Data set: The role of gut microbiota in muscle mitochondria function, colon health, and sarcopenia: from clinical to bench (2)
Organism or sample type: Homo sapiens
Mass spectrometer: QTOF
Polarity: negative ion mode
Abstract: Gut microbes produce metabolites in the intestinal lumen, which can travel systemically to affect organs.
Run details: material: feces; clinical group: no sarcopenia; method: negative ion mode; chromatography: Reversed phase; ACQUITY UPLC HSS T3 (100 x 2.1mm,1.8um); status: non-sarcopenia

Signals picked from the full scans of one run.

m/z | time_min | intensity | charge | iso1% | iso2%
241.793 | 12.40 | 7.8e2 | - | - | -
158.847 | 12.40 | 7.5e2 | - | - | -
277.770 | 12.40 | 4.6e2 | - | - | -
196.811 | 12.40 | 4.0e2 | - | - | -
161.914 | 12.40 | 3.7e2 | - | - | -
110.984 | 12.40 | 3.7e2 | - | - | -
294.853 | 12.40 | 3.2e2 | - | - | -
297.733 | 12.40 | 3.1e2 | - | - | -
195.933 | 12.41 | 1.2e3 | - | - | -
97.932 | 12.42 | 8.7e2 | - | - | -
280.866 | 12.42 | 4.6e2 | - | - | -
201.904 | 12.42 | 4.4e2 | - | - | -
257.924 | 12.42 | 3.8e2 | - | - | -
199.851 | 12.42 | 3.4e2 | - | - | -
245.895 | 12.42 | 1.0e3 | - | - | -
115.921 | 12.42 | 5.6e2 | - | - | -
199.902 | 12.42 | 3.7e2 | - | - | -
134.867 | 12.44 | 6.1e2 | - | - | -
203.833 | 12.44 | 2.6e2 | - | - | -
141.017 | 12.45 | 5.8e2 | - | - | -
157.863 | 12.45 | 4.0e2 | - | - | -
141.936 | 12.45 | 3.2e2 | - | - | -
150.938 | 12.46 | 3.5e2 | - | - | -
217.851 | 12.46 | 3.3e2 | - | - | -
232.874 | 12.47 | 3.5e2 | - | - | -
201.834 | 12.47 | 3.9e2 | - | - | -
179.910 | 12.47 | 3.7e2 | - | - | -
216.909 | 12.47 | 3.1e2 | - | - | -
281.248 | 12.47 | 3.0e2 | - | - | -
268.953 | 12.48 | 3.4e2 | - | - | -
78.959 | 12.48 | 3.4e2 | - | - | -
256.821 | 12.49 | 2.5e2 | - | - | -
173.886 | 12.51 | 2.9e2 | - | - | -
146.966 | 12.52 | 1.1e3 | - | - | -
177.845 | 12.57 | 8.7e2 | - | - | -
119.947 | 12.57 | 5.1e2 | - | - | -
92.929 | 12.57 | 3.4e2 | - | - | -
200.905 | 12.58 | 5.0e2 | - | - | -
297.732 | 12.58 | 3.7e2 | - | - | -
127.871 | 12.59 | 5.4e2 | - | - | -
